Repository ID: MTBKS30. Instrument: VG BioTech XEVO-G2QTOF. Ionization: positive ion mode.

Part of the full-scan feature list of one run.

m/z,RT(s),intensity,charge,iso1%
112.005,44,2.1e2,-,-
393.987,84,1.3e2,-,-
163.032,130,9.6e1,-,-
234.110,133,1.7e2,-,-
691.182,173,1.1e2,-,-
559.617,185,1.5e2,-,-
163.038,185,9.6e2,-,-
164.036,186,4.3e1,-,-
509.177,231,1.9e2,-,-
630.203,270,1.2e3,-,-
509.174,271,2.3e2,-,-
632.219,271,1.2e2,-,-
632.215,281,3.1e3,1,42
122.026,281,2.3e2,-,-
630.203,281,1.5e3,1,43
509.182,281,9.4e2,-,-
491.183,281,2.7e2,-,-
510.195,281,2.6e2,-,-
512.209,282,6.6e1,-,-
648.213,294,2.4e3,-,-
509.183,301,3.6e2,-,-
527.188,301,1.5e2,-,-
509.177,314,5.4e2,-,-
493.184,316,2.7e2,-,-
511.194,319,7.0e2,-,-
545.210,329,5.6e2,-,-
463.178,329,6.7e1,-,-
527.191,329,4.0e2,1,26
481.188,330,9.9e1,-,-
509.174,338,7.7e1,-,-
437.268,342,1.2e2,-,-
636.321,343,5.4e2,1,39
618.325,343,5.5e1,-,-
437.277,344,1.1e2,-,-
609.158,348,3.0e2,-,-
483.200,351,1.2e3,-,-
1137.364,351,1.1e3,-,-
529.206,351,9.3e2,-,-
511.200,351,4.1e2,1,32
484.195,351,2.7e2,-,-
1039.389,351,2.6e2,-,-
485.211,351,1.0e2,-,-
1023.365,351,3.9e1,-,-
493.185,398,7.9e2,1,38
510.185,398,1.6e2,-,-
147.925,674,9.6e1,-,-
149.928,716,1.0e2,-,-
108.904,716,9.5e1,-,-
97.969,789,1.3e2,-,-
